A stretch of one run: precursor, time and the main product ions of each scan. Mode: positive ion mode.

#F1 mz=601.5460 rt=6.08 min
MAJOR: 265.2515,161.1270,245.2367,147.1158,133.1055,247.2367,95.0886,321.2763,321.2372,320.2724,149.1269,444.9148,195.0441,437.1563

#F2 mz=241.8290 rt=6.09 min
MAJOR: 200.2023,147.0759,201.2102,107.0787,224.1614,57.0718,155.0682,109.0925,112.9557,213.1611,226.1397 | MODERATE: 142.1544,130.1526,162.9837

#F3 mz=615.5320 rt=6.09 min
MAJOR: 545.4213,598.4880,599.5075,135.1135,502.3308,248.2120,523.4562,119.0881,137.1354,423.9506,337.2724,377.3010,261.2243,452.3842

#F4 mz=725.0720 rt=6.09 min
MAJOR: 184.0724 | MODERATE: 502.3236,124.9970,585.4864,185.0734,685.4229,667.4400,471.3546,335.1632,353.1770,665.4522,585.4583,215.0276,89.0565

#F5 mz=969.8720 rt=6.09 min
MAJOR: 599.4977,601.5211,184.0744,688.4888,407.1938,599.5214,673.4946,967.7175,641.5381,501.1272,308.9633,688.1231,86.0971,621.5279

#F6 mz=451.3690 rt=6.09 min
MAJOR: 413.3770 | MODERATE: 414.3800,411.3562 | MINOR: 395.3665,109.0654,413.2571,173.0744,409.1406,239.2376,95.0864,353.1733

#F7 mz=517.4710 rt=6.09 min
MAJOR: 517.4660,499.4445,179.1785,184.0765,263.2410,95.0929 | MODERATE: 437.1534,475.4055,500.4580,109.1015,262.2573,67.0555,303.1564,73.0268

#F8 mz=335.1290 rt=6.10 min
MAJOR: 253.8422,225.2129,209.0230,79.0556,173.1302,316.0881,233.0833,264.9988,318.2442,137.1332,265.0709,170.9916,225.0516,267.0733

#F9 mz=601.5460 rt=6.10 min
MAJOR: 95.0830,149.1349,263.2381,247.2457,527.4860,123.1166,109.0990,81.0736,502.3366,338.2704,335.1454,97.0648,69.0685,531.4460

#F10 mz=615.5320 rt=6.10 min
MAJOR: 261.2275,261.2127,135.1182,184.0731,597.4870,524.4500,502.3186,558.4320,336.3236,98.1095,599.5009,107.0828,452.4682,335.2501

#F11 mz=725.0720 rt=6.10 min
MAJOR: 184.0720 | MODERATE: 86.0957,502.3141,545.4060,502.3374,353.1799,335.1715,686.4249,125.0004,361.4265,202.0519,89.0647,316.0978,707.4267

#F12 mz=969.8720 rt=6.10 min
MAJOR: 331.0032,353.2332,621.4824,771.3953,479.1895,184.0727,687.4681,671.4756,630.3870,641.4901,491.4045,543.4406,601.5150,393.0735

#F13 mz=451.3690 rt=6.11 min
MAJOR: 413.3802 | MODERATE: 451.3734,414.3759,411.3596,395.3658,371.1727,109.0650,97.0574 | MINOR: 414.4059,255.2091,228.1676,414.3590,121.1002,201.2565

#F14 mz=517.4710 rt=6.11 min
MAJOR: 91.0589,499.4506,485.2697,155.0382,423.6875,487.3924,443.2539,160.8619,184.0722,263.2266,199.1494,500.4479,281.1021,501.3300

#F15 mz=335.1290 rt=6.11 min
MAJOR: 170.9977,252.8593,279.0927,173.0093,183.0410,185.0118,293.0429,179.0208,252.8281,121.0982,208.1688,164.9838,211.0249,265.8166

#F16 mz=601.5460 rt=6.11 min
MAJOR: 121.1032,124.1165,165.0946,135.1200,151.1464,265.2563,263.2403,321.2425,410.1029,81.0697,149.1348,561.2977,245.2321,340.2906

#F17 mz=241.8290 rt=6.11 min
MAJOR: 200.1998,145.1048,185.0830,73.0305,111.0456,201.0446,181.9110 | MODERATE: 203.0714,155.0768,133.0954,173.1342,160.1221,218.1050,118.8986

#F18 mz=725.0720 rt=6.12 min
MAJOR: 184.0732 | MODERATE: 502.3248,335.1688,585.4859,333.1491,353.1689,337.1678,409.2094,597.5033,86.0991,225.0842 | MINOR: 582.5218,215.0353,685.4260

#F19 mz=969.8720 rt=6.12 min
MAJOR: 184.0695,599.5026,477.2891,638.4843,671.5083,674.5161,689.3721,353.2278,672.4843,804.5435,637.5032,637.4617,309.0956,689.4797

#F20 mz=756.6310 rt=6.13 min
MAJOR: 184.0731 | MODERATE: 86.0970 | MINOR: 125.0006,185.0764

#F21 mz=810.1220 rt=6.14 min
MAJOR: 502.3280,503.3324 | MODERATE: 599.4980,184.0701 | MINOR: 504.3424,600.5012,520.2360,522.2302,500.3129,518.2350,86.0948

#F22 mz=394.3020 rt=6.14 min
MAJOR: 355.2204,355.1963,356.2184 | MODERATE: 254.8667,354.2188,353.1725,189.1635,147.1179,313.8143,313.2906,163.1359,287.1012,95.0833,350.1140

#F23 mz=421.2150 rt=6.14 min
MAJOR: 184.0737,321.1459,217.0301,339.1535,352.2142,335.0216,190.9950,246.1077,109.0987,403.2859,338.1353,383.1486,184.0924,337.1828

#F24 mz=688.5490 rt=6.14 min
MAJOR: 547.4683,548.4791,184.0728 | MODERATE: 549.4786,488.3266,688.5506,219.1391 | MINOR: 185.0767,457.2348,155.0680,156.1018,599.4932,148.0453,263.2331

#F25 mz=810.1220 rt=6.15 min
MAJOR: 502.3292,503.3277,599.5012 | MODERATE: 184.0724,504.3417,443.2536,500.3162,600.5097 | MINOR: 518.2299,558.2522,520.2245,184.1920,518.4260,522.2356

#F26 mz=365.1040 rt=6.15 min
MAJOR: 327.0765,123.0899,271.1771,189.0863 | MODERATE: 237.0726,226.8722,328.1468,223.0499,328.0730,347.2373,193.0481,167.0076,326.1364,187.0264

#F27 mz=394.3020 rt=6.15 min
MAJOR: 355.2199,315.3011,303.0717,356.2320,166.8828,147.1183,313.8159,254.8715,350.2431,247.0501,81.0669,252.8697,298.0949,149.1323

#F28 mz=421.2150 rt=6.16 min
MAJOR: 184.0745,421.2152,185.0220,181.0149,125.0023,115.1095,159.1152,155.0680,361.2949 | MODERATE: 338.1704,121.0997,225.0434,336.1553,303.2242

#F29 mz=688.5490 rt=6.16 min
MAJOR: 547.4727,184.0738,548.4773 | MODERATE: 548.4510,688.5391,549.4692,265.0719 | MINOR: 532.4545,617.5002,155.0685,502.3332,409.1453,349.2744,547.5642

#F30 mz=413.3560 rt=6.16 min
MAJOR: 335.1662,395.3661,333.1523 | MODERATE: 97.0650,109.0628,333.1676,187.1463,331.1413,334.1653,333.1371,396.3653,123.1189,242.1994,163.1544

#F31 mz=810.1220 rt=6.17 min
MAJOR: 502.3273,503.3326 | MODERATE: 599.5015,184.0739,504.3436,518.2279,500.3096,520.2365 | MINOR: 600.5098,529.3876,443.2611,505.3373,562.2364,519.2337

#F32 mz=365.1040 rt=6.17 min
MAJOR: 327.0757,284.1124,184.0796,286.1044,347.1750,291.1821,206.0591,153.0908,324.2564,275.0965,324.6710 | MODERATE: 325.0488,333.2624,347.3067

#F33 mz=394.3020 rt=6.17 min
MAJOR: 200.1516,303.0896,161.1238,157.1071,349.2278,311.1218,137.1361,379.3304,199.0439,161.9958,247.0462,335.1682,359.1320,213.0068

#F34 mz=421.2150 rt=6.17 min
MAJOR: 184.0736,157.0490,205.1221,333.2397,383.1814,337.1905,388.2059,339.1642,416.2638,337.9047,359.6950,327.0813,381.3224,339.2808

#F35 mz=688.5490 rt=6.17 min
MAJOR: 547.4711,548.4736,184.0702 | MODERATE: 549.4771,184.0791,399.8590,173.0774,517.3599 | MINOR: 571.4205,407.2852,163.1059,217.1010,547.5103,647.4666

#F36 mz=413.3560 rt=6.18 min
MAJOR: 335.1671,395.3666,109.0636,97.0639,333.1768,333.1530,145.1003,396.3700 | MODERATE: 343.3462,191.1792,255.2038,333.1364,372.2505,119.0868

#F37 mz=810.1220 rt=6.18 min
MAJOR: 502.3283,503.3344 | MODERATE: 599.5074,184.0742,504.3396,500.3099,600.5015 | MINOR: 443.2500,520.2413,520.2168,601.5112,558.2387,86.0967,681.2282

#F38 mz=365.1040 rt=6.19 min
MAJOR: 327.0790,347.7884,283.9982,282.2188,213.1248,162.0926,363.1382,285.7339,348.2602,155.0758,325.0992,326.9637 | MODERATE: 266.2267,285.9071

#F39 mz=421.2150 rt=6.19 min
MAJOR: 184.0699,180.9722,203.0364,421.2106,370.1815,203.1079,386.3177,373.1917,342.1991,229.0361,345.6908,184.0795,185.0779,289.1425

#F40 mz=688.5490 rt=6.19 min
MAJOR: 547.4692,548.4722 | MODERATE: 184.0753,309.0450,184.0617,549.4848 | MINOR: 575.4786,591.6121,86.0962,189.1695,633.3817,267.2070,155.0670,335.1617

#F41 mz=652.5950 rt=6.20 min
MAJOR: 322.2767,313.2696,184.0747,243.2067,436.3473,280.2679,337.2680,263.2354,309.1028,575.4958,241.8647,524.6087,635.6354,610.5258

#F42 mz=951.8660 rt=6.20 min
MAJOR: 671.4777,672.4987,671.5079,353.2328,640.9711,745.4328,513.2440,949.7067,717.2261,672.4736,805.5529 | MODERATE: 184.0732,502.3224,353.2159

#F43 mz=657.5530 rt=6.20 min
MAJOR: 492.3881,279.2317,657.5576,465.6681,319.2223,375.2567,508.4621,375.1889,85.1028,133.0812,235.2401,155.0632,369.1814,600.5053

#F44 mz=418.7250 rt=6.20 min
MAJOR: 335.1709,336.1700,184.0740,337.1841 | MODERATE: 333.1511,93.0658,338.1889,336.9196,334.1600,187.0098,237.0589,356.6777,308.3323,337.1592

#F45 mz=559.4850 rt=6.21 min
MAJOR: 559.4783,541.4543,279.2352,135.1180,542.4665,543.4722,245.2218,119.0855,415.3543 | MODERATE: 523.4438,352.2803,147.1190,173.1299,351.2906

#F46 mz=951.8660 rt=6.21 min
MAJOR: 672.4839,600.5130,671.4760,353.2219,671.5028,673.4926,353.2400,450.3961,184.0818,804.5501,742.9589,646.1628,184.0675,500.3110

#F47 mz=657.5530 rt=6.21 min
MAJOR: 375.2481,319.2229,335.1655,229.1927,459.3024,373.1909,471.3036,561.4575,100.9675,133.0860,530.3058,339.2817,277.0615,618.2466

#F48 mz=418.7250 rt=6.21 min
MAJOR: 336.1702,335.1592,184.0736,337.1875,333.1411,401.3527,362.1397,337.1638,337.9158,334.1552,335.0109,380.0816,380.2309,330.1167

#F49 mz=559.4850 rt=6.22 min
MAJOR: 541.4388,542.4649,121.0999,197.0339,89.0640,502.3225,541.4711,415.3565,481.4534,173.1340,245.2278,109.0986,542.4401,280.2188

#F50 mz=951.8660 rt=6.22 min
MAJOR: 671.4838,353.2282,672.4944,557.3676 | MODERATE: 881.5505,802.4266,184.0739,616.4764,745.4493,651.6623,785.4019,599.5074,622.4907

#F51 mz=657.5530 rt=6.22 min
MAJOR: 375.2509,319.2217,339.2859,147.1184,502.3315,503.2821,209.0992,213.2002,133.0890,617.4137,377.2708,174.0607 | MODERATE: 375.1920,611.2067

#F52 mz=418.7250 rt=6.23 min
MAJOR: 335.1655,336.1721,184.0709,333.1524,332.1735,338.1841,334.1714,337.1870,351.0281 | MODERATE: 337.1661,170.9963,333.1385,336.3063,217.9627

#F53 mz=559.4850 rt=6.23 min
MAJOR: 541.4626,559.4857,81.0702,523.4492,177.1630,280.1123,542.4669,111.0429,355.3021 | MODERATE: 119.0877,505.4361,533.1434,335.1671,188.1548

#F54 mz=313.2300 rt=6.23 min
MAJOR: 272.2578,313.2298,257.2510,245.2724,273.2644,109.1041 | MODERATE: 239.2320,232.0046,219.9975,244.2677,184.8622,231.1263,95.0889,272.1588

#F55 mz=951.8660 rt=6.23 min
MAJOR: 671.4830,353.2292,672.4878,804.5541,486.3673,184.0706,337.1621 | MODERATE: 184.0803,599.5082,671.9477,354.2332,519.3596,496.2293,792.3809

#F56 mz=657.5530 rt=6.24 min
MAJOR: 542.0828,353.1907,375.2462,350.2345,279.2394,340.2863,503.0318,393.1598,351.2614,373.1820,595.2592,333.1407,462.1425,184.0638

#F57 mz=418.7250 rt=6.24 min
MAJOR: 335.1648,337.1735,184.0713,336.1726,336.1872 | MODERATE: 334.1710,333.1528,336.1560,202.1545,248.9449,335.1952,251.0455,173.9730,314.1338

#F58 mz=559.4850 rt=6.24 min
MAJOR: 541.4554,542.4612,137.0037,173.1290,83.0837,553.2768,502.3139,349.1416,280.2334,523.4525,279.2343,505.4342,261.2119,333.2777

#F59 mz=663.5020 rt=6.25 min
MAJOR: 551.3370,353.1791,552.3269,551.3115,496.2691,341.2958,607.4003,495.2641,592.0755,607.3793,497.2648,135.0004,184.0670,661.3063

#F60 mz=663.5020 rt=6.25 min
MAJOR: 551.3235,353.1736,495.2617,607.3896,652.7910,552.3336,384.3778,354.1727 | MODERATE: 409.1979,495.2989,335.1656,262.1227,648.4935,163.1422

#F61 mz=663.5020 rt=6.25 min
MAJOR: 495.2604,353.1770,608.3947,551.3267,607.3862,495.2758,351.1679,354.1839,552.3309,496.2732,335.1619 | MODERATE: 184.0713,227.0390,341.3075

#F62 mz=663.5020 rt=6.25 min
MAJOR: 551.3340,495.2713,353.1805,607.3867,352.1611,552.3513,351.1506,353.1647,467.2881,552.3291,608.3885,647.4683,496.2739,439.2097

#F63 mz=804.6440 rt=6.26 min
MAJOR: 621.4851,745.4767,622.4885,746.4818 | MODERATE: 599.5015,623.4848,747.4828 | MINOR: 600.5084,146.9818,465.2381

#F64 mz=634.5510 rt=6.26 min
MAJOR: 633.5060,634.5096 | MINOR: 633.5758

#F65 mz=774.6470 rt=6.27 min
MAJOR: 184.0724 | MODERATE: 756.5486,185.0754,599.4955 | MINOR: 595.4611,477.3744,502.3220,435.0351,719.4586,747.6020,186.0808,86.0988,595.4109

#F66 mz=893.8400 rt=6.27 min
MAJOR: 613.4805,875.7153,184.0708,502.3327,614.4822,779.6126,335.2082,519.1531,612.4559,778.6011,615.5017,599.5012,875.6788,630.4778

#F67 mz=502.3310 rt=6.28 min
MAJOR: 502.3266 | MINOR: 443.2560,163.0134,86.0916,445.2671,444.2563,351.2125,381.1084,444.2826,153.0347,401.0187,469.3707,443.2243,123.1141

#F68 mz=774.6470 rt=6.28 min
MAJOR: 184.0727 | MODERATE: 86.0974,756.5449,599.4913,337.2621,757.5548 | MINOR: 477.3478,502.3239,133.0895,185.0694,757.5944,185.0600,104.1076,625.8904

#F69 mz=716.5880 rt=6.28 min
MAJOR: 575.5009,576.5052 | MODERATE: 577.5065 | MINOR: 184.0735,574.4709,479.2087,595.4717,573.4843,337.2702,97.1042,577.4707,95.0863,227.1302,161.1308

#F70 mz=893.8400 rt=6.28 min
MAJOR: 613.4838,184.0753,650.9599,277.2228,611.4672,878.1584,615.4996,135.1214,612.4842,779.6100,599.4934,875.7285,538.4301,557.4542

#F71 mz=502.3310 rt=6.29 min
MAJOR: 502.3273 | MODERATE: 443.2552 | MINOR: 444.2511,119.0819,335.1653,163.0130,385.2066,422.1624,383.1171,333.1463,395.3397,91.0584,390.6533,86.0949

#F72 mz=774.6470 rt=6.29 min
MAJOR: 184.0723 | MODERATE: 185.0768,756.5607,86.0969,757.5621,125.0021,533.4160 | MINOR: 184.1773,477.3531,595.4692,600.5009,756.5249,698.5755,757.6125

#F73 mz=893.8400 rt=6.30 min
MAJOR: 875.7108,613.4865,184.0727,612.4736,599.5002,614.4668,585.4612,611.4554,615.4865,809.0461,537.4198,277.2026,318.2476,530.2441

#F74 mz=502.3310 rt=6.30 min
MAJOR: 502.3276 | MODERATE: 443.2547 | MINOR: 445.2682,184.0671,380.1150,381.1088,86.0954,383.1192,422.1480,291.7863,163.0160,454.1329,349.1545,483.3868

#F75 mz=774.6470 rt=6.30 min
MAJOR: 184.0715 | MODERATE: 756.5552,757.5561,86.0969,551.4731,508.1591,595.4568 | MINOR: 125.0005,479.3753,185.0733,109.1007,719.4595,440.7240,502.3255

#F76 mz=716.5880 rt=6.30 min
MAJOR: 575.5009,576.5125 | MODERATE: 184.0718 | MINOR: 577.4817,86.1013,577.5095,306.2827,574.4819,575.5667,193.1584,619.5324,502.3173,357.1644

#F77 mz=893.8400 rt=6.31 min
MAJOR: 613.4747,599.4947,413.2809,227.1229,277.2187,615.4654,502.3434,878.6156,613.5045,503.3288,779.5615,397.3452,399.3180,875.6964

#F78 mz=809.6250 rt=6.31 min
MAJOR: 502.3285,782.5647,503.3341,783.5720 | MODERATE: 599.4991,184.0735,500.3161,520.2391,529.3871,600.5090 | MINOR: 784.5740,809.6266,484.9423,504.3409

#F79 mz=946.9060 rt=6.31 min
MAJOR: 491.3762,599.5040,613.4813,770.6017,600.5035 | MODERATE: 492.3748,631.4935,531.4023,769.6049,614.4794,489.3467,277.2087,337.2785,260.1992

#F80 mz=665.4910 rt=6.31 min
MAJOR: 353.1786,354.1767,194.1160,335.1684,496.2561,552.3278 | MODERATE: 649.6222,495.2722,337.2664,212.0358,650.5481,409.2094,409.1903,496.2869

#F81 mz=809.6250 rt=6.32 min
MAJOR: 502.3299,503.3323 | MODERATE: 599.5003,504.3401,809.6166,503.3590,600.5048,500.3144 | MINOR: 184.0759,522.2246,520.2305,443.2694,791.6287,793.6132

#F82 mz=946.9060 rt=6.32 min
MAJOR: 491.3676,613.4879,599.4884,492.3781,614.4896,769.6054,531.4052,599.5156,600.5085,337.2705,944.6243 | MODERATE: 531.4213,149.1570,631.4812

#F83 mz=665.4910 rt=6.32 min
MAJOR: 353.1759,335.1621,354.1716,495.2581,625.3986 | MODERATE: 496.2664,156.9768,429.2098,409.2126,648.6142,584.4036,552.3171,647.4412,648.6418

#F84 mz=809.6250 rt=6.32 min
MAJOR: 502.3275,503.3312 | MODERATE: 504.3380,599.5071,518.2307,184.0738,600.5043 | MINOR: 558.2395,522.2202,520.2267,529.3866,505.3618,753.4467,782.5536

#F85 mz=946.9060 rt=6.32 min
MAJOR: 599.5066,491.3650,613.4911,632.4906,600.5041,492.3752,614.4808,601.5173,263.2276 | MODERATE: 227.1235,502.3182,769.6009,531.3893,944.6168

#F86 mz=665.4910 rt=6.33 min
MAJOR: 353.1768,335.1657,354.1838 | MODERATE: 385.1996,608.3994,496.2589,123.1139,138.0276,649.3089,94.0643,201.0372,227.0369,112.9925,389.1701

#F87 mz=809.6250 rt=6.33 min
MAJOR: 502.3277,503.3293 | MODERATE: 599.5039,184.0721,504.3289,600.5013,558.2474,500.3100 | MINOR: 443.2575,501.3142,682.2462,522.2537,529.3775,809.6170

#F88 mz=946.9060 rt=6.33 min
MAJOR: 491.3718,599.4987,600.5046,492.3742,614.4835,613.4790,337.2768 | MODERATE: 490.3786,601.5062,769.5985,489.3614,613.7074,653.4141,338.2835

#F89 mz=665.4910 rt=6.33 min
MAJOR: 353.1786,335.1623,283.2745,354.1763,496.2599,333.1479,371.1906,184.0738,314.1662 | MODERATE: 626.6238,596.4960,552.3248,458.2891,170.9945

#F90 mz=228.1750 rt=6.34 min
MAJOR: 101.9668,167.0100,148.0812,212.0660,157.1063,109.0691,103.9622,109.1036,145.9487,150.0692,148.9151,191.1739,209.1496,147.1151

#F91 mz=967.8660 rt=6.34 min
MAJOR: 671.4800,720.2359,637.4791,687.4790,966.3547,694.1828,781.0531,867.6043,880.6593,688.4793,246.2305,861.7668 | MODERATE: 353.2345,139.0772

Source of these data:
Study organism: Lecanicillium psalliotae
Instrument: Xevo TQ MS
This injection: strain: H35
Study: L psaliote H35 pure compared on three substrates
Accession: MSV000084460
